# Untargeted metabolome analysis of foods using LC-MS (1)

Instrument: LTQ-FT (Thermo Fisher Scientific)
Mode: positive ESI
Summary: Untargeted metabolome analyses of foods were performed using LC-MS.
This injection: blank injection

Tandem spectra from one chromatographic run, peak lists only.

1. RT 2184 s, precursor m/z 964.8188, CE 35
peak_mz = { 899.2795, 900.2261, 857.3179 };
RelativeIntensity = { 100, 54, 25 };

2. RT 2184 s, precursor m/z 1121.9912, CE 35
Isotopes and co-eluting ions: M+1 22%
peak_mz = { 990.0879, 878.5002, 890.1124, 991.1074, 790.1741, 778.2860, 891.0032, 970.1317, 767.2220, 1079.5895, 970.9976, 978.1738, 755.8661, 766.1118, 567.0001, 858.4706, 455.0300, 1090.1171 };
RelativeIntensity = { 100, 96, 70, 30, 26, 25, 15, 13, 11, 10, 10, 10, 9, 7, 7, 6, 6, 6 };

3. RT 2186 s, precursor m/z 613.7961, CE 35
peak_mz = { 572.8318, 356.1160 };
RelativeIntensity = { 100, 82 };

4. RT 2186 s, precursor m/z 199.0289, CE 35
peak_mz = { 157.9112, 82.9281, 181.1574, 110.9430, 138.9528, 121.0679, 80.9278, 94.8746, 106.8652, 156.1998, 114.0768, 112.9990, 179.2032, 169.0332, 125.0128, 121.9582, 137.8589, 88.0518 };
RelativeIntensity = { 100, 25, 16, 15, 12, 9, 9, 8, 7, 6, 6, 5, 3, 3, 3, 3, 3, 3 };

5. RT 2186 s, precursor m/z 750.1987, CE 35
peak_mz = { 700.4705, 458.9058, 730.4341 };
RelativeIntensity = { 100, 21, 13 };

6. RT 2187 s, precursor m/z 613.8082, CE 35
peak_mz = { 478.8621, 297.9465, 539.4955 };
RelativeIntensity = { 100, 69, 69 };

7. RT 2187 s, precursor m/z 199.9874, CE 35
peak_mz = { 158.8554, 164.2526 };
RelativeIntensity = { 100, 3 };

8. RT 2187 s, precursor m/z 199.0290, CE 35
peak_mz = { 157.8619, 180.9988, 110.9277, 82.9494, 121.0673, 128.0555, 69.0899, 107.0248, 85.8953, 100.0068, 114.1228, 163.0983, 85.0688, 109.0134, 152.9784 };
RelativeIntensity = { 100, 16, 14, 9, 7, 6, 5, 5, 5, 5, 4, 4, 3, 3, 2 };

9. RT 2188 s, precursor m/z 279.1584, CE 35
peak_mz = { 204.8649, 167.0698, 261.0031, 251.2725, 218.0984, 238.2068, 237.2627, 149.0648 };
RelativeIntensity = { 100, 24, 13, 6, 4, 4, 3, 3 };

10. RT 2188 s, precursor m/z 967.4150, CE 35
peak_mz = { 554.7847 };
RelativeIntensity = { 100 };

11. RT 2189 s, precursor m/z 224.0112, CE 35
peak_mz = { 182.9643, 207.1189, 140.0439, 187.9291, 180.0710 };
RelativeIntensity = { 100, 30, 12, 2, 2 };

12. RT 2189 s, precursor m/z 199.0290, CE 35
peak_mz = { 157.9953, 181.0611, 110.8854, 95.0535, 82.9064, 162.9809, 96.9074, 120.9565, 106.9818, 128.0233, 81.9557, 122.1319, 114.0523, 139.1384, 123.1521, 124.9983, 99.9376, 68.9130 };
RelativeIntensity = { 100, 16, 12, 8, 6, 6, 6, 6, 5, 5, 4, 4, 4, 4, 4, 3, 3, 3 };

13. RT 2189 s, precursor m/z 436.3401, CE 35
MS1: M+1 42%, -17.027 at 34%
peak_mz = { 390.9081, 427.0005, 394.7895, 396.0410, 401.2025, 417.7232 };
RelativeIntensity = { 100, 7, 4, 3, 3, 2 };

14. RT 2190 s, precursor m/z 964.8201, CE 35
peak_mz = { 394.8578, 279.3094, 947.6033 };
RelativeIntensity = { 100, 66, 27 };

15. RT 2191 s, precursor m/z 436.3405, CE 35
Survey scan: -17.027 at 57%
peak_mz = { 391.1609, 419.3358, 303.2748, 411.9712, 428.5228, 393.0036, 149.0518 };
RelativeIntensity = { 100, 10, 5, 3, 3, 3, 2 };

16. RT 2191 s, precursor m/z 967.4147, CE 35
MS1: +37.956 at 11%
peak_mz = { 432.5228, 373.4875 };
RelativeIntensity = { 100, 62 };

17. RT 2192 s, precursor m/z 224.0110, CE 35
peak_mz = { 182.9819, 207.2462, 200.8241, 178.1610, 164.9350, 196.9981 };
RelativeIntensity = { 100, 45, 12, 9, 3, 3 };

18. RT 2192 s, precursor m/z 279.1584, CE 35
peak_mz = { 204.8359, 149.0230, 167.0188, 219.8937, 261.0758, 223.1720, 261.9861 };
RelativeIntensity = { 100, 6, 5, 4, 3, 3, 2 };

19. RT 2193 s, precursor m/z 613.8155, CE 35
peak_mz = { 567.2534 };
RelativeIntensity = { 100 };

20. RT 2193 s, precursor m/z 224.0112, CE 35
peak_mz = { 182.9124, 207.1222, 201.0049, 177.8767 };
RelativeIntensity = { 100, 34, 4, 3 };

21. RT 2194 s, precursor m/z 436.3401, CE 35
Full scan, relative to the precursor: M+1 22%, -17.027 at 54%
peak_mz = { 391.0197, 399.6675, 398.9494, 324.3468, 394.8385, 391.9996, 292.9139, 260.8531 };
RelativeIntensity = { 100, 8, 6, 5, 4, 3, 3, 2 };

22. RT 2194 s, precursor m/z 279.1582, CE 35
peak_mz = { 204.9444, 149.0260, 237.2863, 166.9789, 261.2279, 147.1588, 136.9839 };
RelativeIntensity = { 100, 13, 11, 11, 9, 2, 2 };

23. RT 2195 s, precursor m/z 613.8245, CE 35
peak_mz = { 595.8481, 493.6816 };
RelativeIntensity = { 100, 13 };

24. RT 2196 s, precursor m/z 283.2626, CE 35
peak_mz = { 265.2634, 241.8320, 149.1253, 213.2471, 224.9993, 224.2226, 133.0094, 151.1507, 155.1135, 171.1646, 198.7954, 205.0776, 223.2151, 108.9402, 94.9549, 135.1698, 237.0511, 123.0142 };
RelativeIntensity = { 100, 12, 6, 6, 6, 6, 5, 5, 5, 4, 4, 4, 4, 4, 4, 3, 3, 3 };

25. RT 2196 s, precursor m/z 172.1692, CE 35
peak_mz = { 154.0055, 130.9477, 163.8238, 113.0760, 88.9446, 155.0527 };
RelativeIntensity = { 100, 85, 8, 5, 5, 3 };

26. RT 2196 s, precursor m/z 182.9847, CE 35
peak_mz = { 141.8643, 165.1642 };
RelativeIntensity = { 100, 5 };

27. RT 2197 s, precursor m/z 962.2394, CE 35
peak_mz = { 911.5596, 604.6927, 535.3692, 367.7723 };
RelativeIntensity = { 100, 49, 11, 6 };

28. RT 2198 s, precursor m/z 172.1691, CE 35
peak_mz = { 130.8663, 154.1925, 151.0269, 154.9902, 125.9298 };
RelativeIntensity = { 100, 24, 12, 11, 6 };

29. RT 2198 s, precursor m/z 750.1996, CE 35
peak_mz = { 717.6550, 731.9526, 393.9412, 742.3309, 678.8111, 408.4637, 291.2463 };
RelativeIntensity = { 100, 51, 51, 20, 18, 18, 16 };

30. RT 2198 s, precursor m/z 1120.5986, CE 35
peak_mz = { 990.0139, 890.3438, 646.3697, 878.2838, 972.6753 };
RelativeIntensity = { 100, 37, 17, 16, 9 };

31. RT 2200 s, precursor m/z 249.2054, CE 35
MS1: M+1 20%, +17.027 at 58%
peak_mz = { 172.7968, 114.8441, 230.9185, 193.2344, 136.9783, 174.9797, 176.1976 };
RelativeIntensity = { 100, 15, 8, 4, 3, 3, 3 };

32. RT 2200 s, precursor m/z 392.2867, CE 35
peak_mz = { 148.9519, 279.0400, 149.8371, 214.1854, 279.9682, 260.7193, 262.0242, 353.6791, 330.8913 };
RelativeIntensity = { 100, 93, 51, 44, 39, 31, 24, 22, 15 };

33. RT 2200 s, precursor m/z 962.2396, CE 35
peak_mz = { 917.1846, 833.8932, 568.9326 };
RelativeIntensity = { 100, 59, 22 };

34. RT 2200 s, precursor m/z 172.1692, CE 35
peak_mz = { 130.8841, 154.0707, 154.9663, 89.0833 };
RelativeIntensity = { 100, 63, 26, 3 };

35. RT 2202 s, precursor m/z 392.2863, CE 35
peak_mz = { 148.9549, 279.9376, 150.0632, 166.9423, 374.0613, 260.3229, 375.1437, 168.1235, 278.9267, 207.0401, 205.1865, 278.0425, 259.1235, 311.2989, 350.3899, 126.9258, 332.2204 };
RelativeIntensity = { 100, 81, 49, 39, 39, 34, 13, 11, 9, 8, 7, 6, 5, 4, 4, 3, 2 };

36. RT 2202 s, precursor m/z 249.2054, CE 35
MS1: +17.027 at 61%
peak_mz = { 172.9547, 230.9167, 174.8307, 193.1305, 134.9424, 109.0817, 207.1132 };
RelativeIntensity = { 100, 17, 14, 6, 3, 3, 2 };

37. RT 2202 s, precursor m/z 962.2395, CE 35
peak_mz = { 947.9443, 944.4045, 916.7415, 943.7360, 365.3795 };
RelativeIntensity = { 100, 43, 16, 16, 12 };

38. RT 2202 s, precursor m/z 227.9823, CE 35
peak_mz = { 186.9176, 210.1619, 144.0980, 209.1212 };
RelativeIntensity = { 100, 7, 3, 3 };

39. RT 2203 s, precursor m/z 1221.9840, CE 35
peak_mz = { 1090.0287, 990.3318, 1091.1130, 878.0999, 754.2052, 979.1486, 890.1013, 1107.9510, 978.1300, 1071.3387, 882.3507, 758.0533, 666.0087, 463.8377, 936.4982 };
RelativeIntensity = { 100, 32, 22, 17, 13, 12, 11, 10, 10, 7, 7, 6, 6, 5, 2 };

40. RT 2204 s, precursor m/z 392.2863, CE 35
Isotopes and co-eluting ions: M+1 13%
peak_mz = { 148.9348, 279.9061, 278.8559, 150.0247, 168.0049, 167.0729, 371.8030, 374.1080, 196.9019, 351.1554, 369.8616, 146.8477, 343.4156, 175.0389, 320.0239, 346.1979, 375.1280, 342.0630 };
RelativeIntensity = { 100, 95, 67, 54, 32, 21, 17, 17, 10, 10, 8, 7, 6, 6, 5, 5, 5, 5 };

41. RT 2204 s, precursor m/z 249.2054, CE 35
peak_mz = { 173.0081, 114.8514, 203.2060, 116.8487, 217.1981, 175.0300, 231.1196, 193.0633 };
RelativeIntensity = { 100, 14, 7, 6, 4, 4, 3, 3 };

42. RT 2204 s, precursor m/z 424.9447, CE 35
peak_mz = { 279.1766, 321.9320, 367.9684, 239.2401, 407.1743, 259.2809, 393.2019, 250.9776, 278.2559, 269.3084, 222.0397, 383.9039, 180.0798, 346.8113, 354.6974, 368.7638, 330.2973, 288.9590 };
RelativeIntensity = { 100, 65, 58, 52, 47, 33, 31, 30, 29, 28, 27, 23, 23, 22, 22, 17, 16, 15 };

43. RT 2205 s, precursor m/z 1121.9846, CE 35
peak_mz = { 990.0686, 890.0787, 878.1616, 891.1012, 778.2706, 990.9785, 790.1806, 766.0078, 970.0814, 779.1760, 879.0103, 634.4768, 655.5557, 678.3120, 898.8696 };
RelativeIntensity = { 100, 26, 22, 15, 12, 9, 9, 8, 8, 7, 6, 3, 3, 2, 2 };

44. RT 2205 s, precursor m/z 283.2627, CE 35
peak_mz = { 265.0967, 185.1978, 247.1506, 241.1991, 153.0696, 153.9273, 241.9417, 238.0400, 135.1093, 155.1016, 80.9918, 262.0973, 191.9483, 256.0384, 266.1006, 183.0296, 159.1424 };
RelativeIntensity = { 100, 16, 15, 12, 10, 8, 8, 7, 6, 5, 5, 4, 3, 3, 3, 2, 2 };

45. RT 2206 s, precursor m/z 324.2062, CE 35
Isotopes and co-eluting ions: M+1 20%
peak_mz = { 268.2292 };
RelativeIntensity = { 100 };

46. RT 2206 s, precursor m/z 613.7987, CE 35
peak_mz = { 594.8901, 568.2435, 570.3974, 523.7377 };
RelativeIntensity = { 100, 37, 18, 16 };

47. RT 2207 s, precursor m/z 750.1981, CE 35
peak_mz = { 741.2061, 212.8926, 731.6754 };
RelativeIntensity = { 100, 56, 28 };

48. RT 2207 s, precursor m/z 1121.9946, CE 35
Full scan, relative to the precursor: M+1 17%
peak_mz = { 990.0737, 890.2241, 877.9766, 991.2426, 778.1443, 678.1581, 758.0999, 858.0817, 746.3129, 463.2556, 871.1523 };
RelativeIntensity = { 100, 67, 29, 25, 15, 14, 14, 11, 9, 5, 4 };

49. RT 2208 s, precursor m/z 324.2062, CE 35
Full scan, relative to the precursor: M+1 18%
peak_mz = { 268.2658, 212.1012 };
RelativeIntensity = { 100, 3 };

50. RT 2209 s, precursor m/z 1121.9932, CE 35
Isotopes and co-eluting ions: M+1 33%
peak_mz = { 990.1003, 890.2035, 878.1499, 778.0312, 991.0364, 858.2585, 879.0383, 790.3606, 666.2076, 737.0286, 555.0762, 765.9467, 970.2493 };
RelativeIntensity = { 100, 25, 20, 20, 12, 7, 7, 6, 6, 4, 4, 3, 3 };

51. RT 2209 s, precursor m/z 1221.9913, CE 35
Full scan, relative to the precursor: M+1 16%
peak_mz = { 990.1349, 1090.0417, 878.0038, 1091.0914, 879.0819, 778.1992, 746.1650, 936.2565, 958.1743, 978.5115, 970.0609, 468.1488, 979.2662, 1142.0449, 997.9288, 765.7733, 666.0696, 890.1226 };
RelativeIntensity = { 100, 83, 54, 18, 18, 18, 13, 9, 9, 8, 8, 7, 7, 5, 4, 4, 3, 3 };

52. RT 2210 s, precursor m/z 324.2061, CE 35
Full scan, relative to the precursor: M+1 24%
peak_mz = { 268.1214, 212.0998 };
RelativeIntensity = { 100, 3 };

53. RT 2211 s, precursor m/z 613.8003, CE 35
peak_mz = { 596.3901, 465.7227, 594.9884, 591.7112, 577.8277, 572.0302, 367.0953, 567.9114 };
RelativeIntensity = { 100, 39, 37, 31, 28, 14, 12, 11 };

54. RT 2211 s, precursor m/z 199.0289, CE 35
peak_mz = { 157.9708, 181.1711, 96.9490, 163.0841, 111.0800, 107.0167, 120.9802, 140.9961, 100.0370, 94.8947, 84.0171, 113.9873, 127.9452, 78.9336, 68.9220, 66.9431, 80.8815, 71.0057 };
RelativeIntensity = { 100, 21, 17, 12, 10, 8, 7, 7, 6, 5, 5, 5, 5, 4, 4, 4, 4, 3 };

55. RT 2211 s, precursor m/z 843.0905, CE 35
peak_mz = { 805.2467, 824.3416, 785.2542, 692.9587, 825.7733, 714.9045, 591.0297, 270.1954 };
RelativeIntensity = { 100, 92, 37, 23, 18, 16, 12, 7 };

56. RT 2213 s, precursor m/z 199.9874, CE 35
peak_mz = { 100.1181, 130.1358, 73.9281, 95.8693, 111.0773, 96.9781, 84.0706, 135.9815, 156.8898, 123.0246, 72.0654 };
RelativeIntensity = { 100, 98, 94, 76, 72, 58, 56, 56, 40, 36, 29 };

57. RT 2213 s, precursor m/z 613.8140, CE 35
peak_mz = { 576.3917, 604.9670, 541.8801, 435.3085, 596.2836, 358.0337 };
RelativeIntensity = { 100, 98, 66, 45, 31, 23 };

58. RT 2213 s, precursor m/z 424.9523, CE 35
peak_mz = { 404.8521, 338.3853, 378.8091, 407.4120, 348.0706, 194.0863, 345.2794, 201.0695, 202.8268, 396.8917, 218.2756, 381.2293, 285.3413 };
RelativeIntensity = { 100, 89, 76, 69, 63, 53, 52, 34, 33, 31, 24, 23, 11 };

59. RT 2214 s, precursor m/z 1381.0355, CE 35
peak_mz = { 390.2262 };
RelativeIntensity = { 100 };

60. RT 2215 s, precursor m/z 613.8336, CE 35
peak_mz = { 596.0500, 366.1725, 551.8651, 596.8853, 403.2531 };
RelativeIntensity = { 100, 19, 15, 8, 6 };
